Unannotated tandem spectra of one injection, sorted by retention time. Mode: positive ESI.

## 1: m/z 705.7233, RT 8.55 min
x: 705.7206 | relInt: 0.62
x: 670.5961 | relInt: 0.08
x: 646.6307 | relInt: 0.06
x: 632.6429 | relInt: 0.23
x: 606.6615 | relInt: 0.06
x: 606.6155 | relInt: 1.00
x: 606.5833 | relInt: 0.05
x: 588.5974 | relInt: 0.08
x: 369.3487 | relInt: 0.18
x: 337.2275 | relInt: 0.05
x: 336.2162 | relInt: 0.06
x: 335.2194 | relInt: 0.09
x: 284.2886 | relInt: 0.04
x: 266.2819 | relInt: 0.15
x: 184.0738 | relInt: 0.19
x: 74.0985 | relInt: 0.05

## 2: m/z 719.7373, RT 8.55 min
x: 719.7384 | relInt: 1.00
x: 702.5753 | relInt: 0.06
x: 659.6324 | relInt: 0.04
x: 632.6479 | relInt: 0.07
x: 632.6202 | relInt: 0.08
x: 632.5997 | relInt: 0.02
x: 618.6212 | relInt: 0.12
x: 614.6276 | relInt: 0.03
x: 589.4486 | relInt: 0.07
x: 575.4388 | relInt: 0.06
x: 370.3542 | relInt: 0.05
x: 369.3496 | relInt: 0.09
x: 282.2794 | relInt: 0.03
x: 266.2878 | relInt: 0.04
x: 184.0742 | relInt: 0.07
x: 175.1456 | relInt: 0.02
x: 100.1157 | relInt: 0.02
x: 88.1136 | relInt: 0.24

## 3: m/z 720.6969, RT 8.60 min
x: 720.7034 | relInt: 1.00
x: 703.5719 | relInt: 0.04
x: 644.6349 | relInt: 0.04
x: 619.6229 | relInt: 0.13
x: 579.5347 | relInt: 0.48
x: 369.3549 | relInt: 0.08
x: 369.3414 | relInt: 0.03
x: 317.2090 | relInt: 0.02
x: 184.0725 | relInt: 0.05
x: 88.1132 | relInt: 0.03
x: 59.0637 | relInt: 0.07

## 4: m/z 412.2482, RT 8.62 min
x: 395.2807 | relInt: 0.21
x: 351.9064 | relInt: 0.20
x: 101.0612 | relInt: 0.11
x: 100.1124 | relInt: 1.00
x: 83.0882 | relInt: 0.17

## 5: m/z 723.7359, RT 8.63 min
x: 723.7333 | relInt: 1.00
x: 706.5778 | relInt: 0.02
x: 688.5732 | relInt: 0.02
x: 636.6306 | relInt: 0.12
x: 624.6307 | relInt: 0.07
x: 618.6168 | relInt: 0.29
x: 606.6202 | relInt: 0.01
x: 600.6135 | relInt: 0.02
x: 370.3554 | relInt: 0.18
x: 369.3523 | relInt: 0.13
x: 264.2682 | relInt: 0.04
x: 250.2515 | relInt: 0.01
x: 88.1136 | relInt: 0.30

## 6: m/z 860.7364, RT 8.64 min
x: 860.7301 | relInt: 0.54
x: 825.6967 | relInt: 1.00
x: 807.6915 | relInt: 0.04
x: 597.4871 | relInt: 0.12
x: 547.4769 | relInt: 0.06
x: 545.4558 | relInt: 0.06

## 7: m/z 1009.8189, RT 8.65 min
x: 1009.8159 | relInt: 1.00
x: 992.8094 | relInt: 0.91
x: 974.7418 | relInt: 0.06
x: 949.6739 | relInt: 0.13
x: 949.6593 | relInt: 0.11
x: 927.6795 | relInt: 0.08
x: 726.5557 | relInt: 0.09
x: 724.5331 | relInt: 0.16
x: 613.5731 | relInt: 0.05
x: 613.5461 | relInt: 0.15
x: 589.5626 | relInt: 0.09
x: 587.5460 | relInt: 0.17
x: 585.5239 | relInt: 0.10
x: 310.3141 | relInt: 0.23
x: 308.2946 | relInt: 0.28
x: 306.2797 | relInt: 0.10
x: 282.2794 | relInt: 0.21

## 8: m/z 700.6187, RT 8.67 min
x: 700.6148 | relInt: 1.00
x: 683.5994 | relInt: 0.12
x: 665.5778 | relInt: 0.15
x: 647.5601 | relInt: 0.18
x: 602.5203 | relInt: 0.33
x: 580.5356 | relInt: 0.33
x: 565.4940 | relInt: 0.06
x: 383.3333 | relInt: 0.06
x: 371.3585 | relInt: 0.64
x: 370.3568 | relInt: 0.97
x: 369.3508 | relInt: 0.70
x: 315.2488 | relInt: 0.06
x: 244.2114 | relInt: 0.04
x: 180.1870 | relInt: 0.04
x: 161.1287 | relInt: 0.04
x: 147.1198 | relInt: 0.05

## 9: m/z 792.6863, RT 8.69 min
x: 792.6794 | relInt: 1.00
x: 757.6453 | relInt: 0.03
x: 733.5664 | relInt: 0.01
x: 733.5071 | relInt: 0.04
x: 705.5149 | relInt: 0.03
x: 651.5367 | relInt: 0.02
x: 607.6025 | relInt: 0.02
x: 607.5686 | relInt: 0.04
x: 605.5463 | relInt: 0.03
x: 603.5441 | relInt: 0.03
x: 493.3935 | relInt: 0.01
x: 493.3637 | relInt: 0.02
x: 424.1836 | relInt: 0.02
x: 369.3483 | relInt: 0.01
x: 308.2960 | relInt: 0.02
x: 184.0742 | relInt: 0.07
x: 88.1126 | relInt: 0.13
x: 88.0770 | relInt: 0.01

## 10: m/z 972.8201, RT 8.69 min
x: 972.8057 | relInt: 1.00
x: 955.7820 | relInt: 0.06
x: 937.7617 | relInt: 0.05
x: 937.7161 | relInt: 0.01
x: 914.6950 | relInt: 0.01
x: 912.7538 | relInt: 0.01
x: 911.6199 | relInt: 0.01
x: 871.7113 | relInt: 0.04
x: 847.5275 | relInt: 0.07
x: 605.5481 | relInt: 0.01
x: 603.5439 | relInt: 0.01
x: 383.0252 | relInt: 0.01
x: 184.0692 | relInt: 0.01
x: 88.1122 | relInt: 0.01
x: 59.0635 | relInt: 0.01

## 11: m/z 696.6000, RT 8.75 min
x: 679.5613 | relInt: 0.09
x: 651.6439 | relInt: 0.10
x: 633.6313 | relInt: 0.22
x: 615.6356 | relInt: 0.06
x: 581.5425 | relInt: 1.00
x: 580.5373 | relInt: 0.07
x: 579.5371 | relInt: 0.09
x: 369.3507 | relInt: 0.55
x: 311.2235 | relInt: 0.05
x: 293.2100 | relInt: 0.07
x: 59.0626 | relInt: 0.05

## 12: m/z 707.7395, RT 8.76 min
x: 707.7366 | relInt: 1.00
x: 690.5709 | relInt: 0.04
x: 672.6093 | relInt: 0.12
x: 672.5854 | relInt: 0.09
x: 662.6682 | relInt: 0.03
x: 662.6421 | relInt: 0.04
x: 644.6427 | relInt: 0.11
x: 632.6470 | relInt: 0.03
x: 630.5464 | relInt: 0.09
x: 620.6430 | relInt: 0.15
x: 620.6193 | relInt: 0.04
x: 608.6353 | relInt: 0.23
x: 410.3808 | relInt: 0.02
x: 409.3450 | relInt: 0.03
x: 369.3529 | relInt: 0.04
x: 266.2850 | relInt: 0.03
x: 184.0750 | relInt: 0.03
x: 88.1118 | relInt: 0.16

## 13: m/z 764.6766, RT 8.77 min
x: 764.6779 | relInt: 1.00
x: 747.5351 | relInt: 0.01
x: 705.4995 | relInt: 0.01
x: 579.5308 | relInt: 0.14
x: 575.5098 | relInt: 0.01
x: 184.0749 | relInt: 0.02
x: 102.1293 | relInt: 0.01
x: 100.1134 | relInt: 0.12
x: 88.1145 | relInt: 0.01
x: 74.0991 | relInt: 0.01

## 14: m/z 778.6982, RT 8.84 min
x: 761.6406 | relInt: 0.06
x: 761.6082 | relInt: 0.10
x: 743.6229 | relInt: 1.00
x: 731.5732 | relInt: 0.05
x: 725.6202 | relInt: 0.15
x: 575.5041 | relInt: 0.57
x: 549.4836 | relInt: 0.11
x: 547.4702 | relInt: 0.10
x: 521.4639 | relInt: 0.05
x: 491.3473 | relInt: 0.04
x: 473.3285 | relInt: 0.25
x: 461.2928 | relInt: 0.09
x: 221.0469 | relInt: 0.19
x: 193.0150 | relInt: 0.06
x: 88.1137 | relInt: 0.11

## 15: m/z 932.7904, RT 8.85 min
x: 932.7823 | relInt: 1.00
x: 914.7643 | relInt: 0.02
x: 897.7573 | relInt: 0.13
x: 879.7370 | relInt: 0.02
x: 797.6767 | relInt: 0.02
x: 773.6293 | relInt: 0.05
x: 641.5144 | relInt: 0.01
x: 617.5090 | relInt: 0.02
x: 615.4976 | relInt: 0.09
x: 613.4778 | relInt: 0.04
x: 603.5314 | relInt: 0.08
x: 577.5106 | relInt: 0.02
x: 533.4216 | relInt: 0.04
x: 493.3844 | relInt: 0.02
x: 491.3793 | relInt: 0.02
x: 489.3616 | relInt: 0.01
x: 277.2166 | relInt: 0.02
x: 184.0735 | relInt: 0.04

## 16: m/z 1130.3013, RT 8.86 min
x: 1130.2949 | relInt: 1.00
x: 519.1400 | relInt: 0.02
x: 503.1070 | relInt: 0.02
x: 445.1206 | relInt: 0.11
x: 429.0888 | relInt: 0.08
x: 371.1014 | relInt: 0.16
x: 355.0702 | relInt: 0.10
x: 341.0185 | relInt: 0.03
x: 297.0829 | relInt: 0.01
x: 281.0506 | relInt: 0.03
x: 266.9973 | relInt: 0.01

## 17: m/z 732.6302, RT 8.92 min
x: 732.6194 | relInt: 1.00
x: 714.6178 | relInt: 0.02
x: 674.6414 | relInt: 0.02
x: 669.5577 | relInt: 0.02
x: 669.5309 | relInt: 0.01
x: 549.4924 | relInt: 0.04
x: 509.4539 | relInt: 0.02
x: 493.4164 | relInt: 0.01
x: 369.3536 | relInt: 0.22
x: 301.2132 | relInt: 0.01
x: 184.0739 | relInt: 0.09
x: 135.1221 | relInt: 0.01
x: 88.1131 | relInt: 0.02

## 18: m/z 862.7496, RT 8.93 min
x: 862.7455 | relInt: 0.72
x: 827.7115 | relInt: 1.00
x: 809.7020 | relInt: 0.11
x: 599.5038 | relInt: 0.08
x: 575.5000 | relInt: 0.05
x: 573.4871 | relInt: 0.10
x: 571.4700 | relInt: 0.17
x: 549.4880 | relInt: 0.27
x: 545.4572 | relInt: 0.06
x: 261.2216 | relInt: 0.05

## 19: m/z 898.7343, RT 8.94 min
x: 898.7305 | relInt: 1.00
x: 881.7416 | relInt: 0.08
x: 863.7109 | relInt: 0.12
x: 863.6693 | relInt: 0.02
x: 839.5909 | relInt: 0.02
x: 838.7042 | relInt: 0.02
x: 838.6824 | relInt: 0.06
x: 811.6423 | relInt: 0.02
x: 811.6003 | relInt: 0.12
x: 810.5948 | relInt: 0.02
x: 791.5528 | relInt: 0.04
x: 761.4965 | relInt: 0.08
x: 715.5862 | relInt: 0.02
x: 601.5057 | relInt: 0.02
x: 563.5049 | relInt: 0.03
x: 561.4941 | relInt: 0.02
x: 197.0846 | relInt: 0.02
x: 184.0716 | relInt: 0.09

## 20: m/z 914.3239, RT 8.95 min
x: 914.3311 | relInt: 0.49
x: 910.6873 | relInt: 0.12
x: 897.7639 | relInt: 0.12
x: 896.7724 | relInt: 0.09
x: 879.7699 | relInt: 0.09
x: 879.7360 | relInt: 0.96
x: 878.7343 | relInt: 1.00
x: 832.5842 | relInt: 0.12
x: 826.6569 | relInt: 0.12
x: 603.5188 | relInt: 0.08
x: 602.5092 | relInt: 0.08
x: 601.5104 | relInt: 0.08
x: 599.5085 | relInt: 0.25
x: 597.4972 | relInt: 0.08
x: 576.5187 | relInt: 0.07
x: 576.5027 | relInt: 0.06
x: 575.5093 | relInt: 0.07
x: 100.1124 | relInt: 0.06

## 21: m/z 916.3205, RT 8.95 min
x: 916.3195 | relInt: 0.79
x: 913.8589 | relInt: 0.14
x: 881.7424 | relInt: 0.34
x: 880.7564 | relInt: 1.00
x: 853.7286 | relInt: 0.20
x: 839.4565 | relInt: 0.13
x: 821.4703 | relInt: 0.30
x: 635.4451 | relInt: 0.09
x: 601.5404 | relInt: 0.23
x: 600.5058 | relInt: 0.09
x: 599.4855 | relInt: 0.17
x: 598.5006 | relInt: 0.11
x: 598.4808 | relInt: 0.09
x: 597.4866 | relInt: 0.17
x: 575.4890 | relInt: 0.08
x: 261.2173 | relInt: 0.10
x: 100.1186 | relInt: 0.05

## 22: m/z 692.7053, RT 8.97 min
x: 692.7034 | relInt: 1.00
x: 686.6620 | relInt: 0.08
x: 675.5983 | relInt: 0.05
x: 657.5689 | relInt: 0.06
x: 634.6517 | relInt: 0.04
x: 612.8917 | relInt: 0.02
x: 577.5323 | relInt: 0.03
x: 459.2891 | relInt: 0.03
x: 404.2379 | relInt: 0.05
x: 403.2410 | relInt: 0.02
x: 393.3493 | relInt: 0.02
x: 369.3661 | relInt: 0.02
x: 369.3495 | relInt: 0.06
x: 347.1809 | relInt: 0.06
x: 339.3032 | relInt: 0.02
x: 233.1885 | relInt: 0.02
x: 88.1146 | relInt: 0.03
x: 59.0644 | relInt: 0.11

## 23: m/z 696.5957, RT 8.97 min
x: 696.6003 | relInt: 1.00
x: 679.5759 | relInt: 0.03
x: 679.4521 | relInt: 0.03
x: 678.6772 | relInt: 0.12
x: 661.6047 | relInt: 0.05
x: 581.5472 | relInt: 0.35
x: 579.5348 | relInt: 0.03
x: 577.5219 | relInt: 0.05
x: 563.5103 | relInt: 0.05
x: 479.4058 | relInt: 0.03
x: 439.3788 | relInt: 0.04
x: 437.3693 | relInt: 0.05
x: 423.3478 | relInt: 0.07
x: 397.3326 | relInt: 0.08
x: 370.3557 | relInt: 0.06
x: 369.3525 | relInt: 0.52
x: 311.2223 | relInt: 0.06
x: 293.2102 | relInt: 0.06

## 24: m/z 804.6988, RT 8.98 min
x: 802.1294 | relInt: 0.09
x: 787.6631 | relInt: 0.15
x: 745.4825 | relInt: 0.44
x: 744.4669 | relInt: 0.10
x: 621.4907 | relInt: 0.57
x: 601.5204 | relInt: 0.15
x: 575.5369 | relInt: 0.08
x: 575.5044 | relInt: 0.65
x: 573.4819 | relInt: 0.46
x: 547.4660 | relInt: 0.10
x: 545.4615 | relInt: 0.10
x: 521.4473 | relInt: 0.11
x: 493.4232 | relInt: 0.30
x: 414.2733 | relInt: 0.22
x: 413.2671 | relInt: 0.28
x: 184.0732 | relInt: 1.00
x: 100.1137 | relInt: 0.11
x: 88.1128 | relInt: 0.26

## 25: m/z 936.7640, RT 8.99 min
x: 936.7568 | relInt: 1.00
x: 919.7508 | relInt: 0.03
x: 901.7290 | relInt: 0.48
x: 645.4905 | relInt: 0.03
x: 623.5061 | relInt: 0.02
x: 621.4883 | relInt: 0.05
x: 619.4738 | relInt: 0.02
x: 615.5040 | relInt: 0.02
x: 601.5190 | relInt: 0.06
x: 599.5036 | relInt: 0.08
x: 575.5035 | relInt: 0.44
x: 573.4921 | relInt: 0.02
x: 309.2200 | relInt: 0.03

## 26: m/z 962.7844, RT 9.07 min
x: 962.7723 | relInt: 1.00
x: 927.7431 | relInt: 0.49
x: 647.5034 | relInt: 0.03
x: 645.4879 | relInt: 0.03
x: 625.5201 | relInt: 0.09
x: 623.5047 | relInt: 0.04
x: 601.5176 | relInt: 0.35
x: 599.5045 | relInt: 0.05

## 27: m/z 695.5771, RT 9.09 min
x: 695.5776 | relInt: 1.00
x: 580.5377 | relInt: 0.70
x: 369.3512 | relInt: 0.32
x: 327.2420 | relInt: 0.06

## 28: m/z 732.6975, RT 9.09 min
x: 732.6968 | relInt: 1.00
x: 730.3741 | relInt: 0.01
x: 715.5623 | relInt: 0.02
x: 714.6014 | relInt: 0.02
x: 697.5971 | relInt: 0.04
x: 697.5732 | relInt: 0.07
x: 672.5901 | relInt: 0.02
x: 449.3960 | relInt: 0.01
x: 393.3560 | relInt: 0.01
x: 371.3592 | relInt: 0.15
x: 370.3535 | relInt: 0.20
x: 369.3502 | relInt: 0.13
x: 328.2305 | relInt: 0.01
x: 311.2618 | relInt: 0.01
x: 259.2375 | relInt: 0.02
x: 184.0718 | relInt: 0.09
x: 147.1142 | relInt: 0.01
x: 88.1136 | relInt: 0.12

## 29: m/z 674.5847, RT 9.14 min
x: 639.6240 | relInt: 1.00
x: 359.3471 | relInt: 0.16

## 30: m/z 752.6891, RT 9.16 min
x: 661.6603 | relInt: 0.06
x: 369.3594 | relInt: 0.05
x: 369.3448 | relInt: 0.06
x: 361.2793 | relInt: 0.09
x: 88.1135 | relInt: 1.00
x: 88.0775 | relInt: 0.22
x: 74.0983 | relInt: 0.09
x: 59.0616 | relInt: 0.04

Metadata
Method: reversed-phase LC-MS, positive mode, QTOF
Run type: pooled QC
Title: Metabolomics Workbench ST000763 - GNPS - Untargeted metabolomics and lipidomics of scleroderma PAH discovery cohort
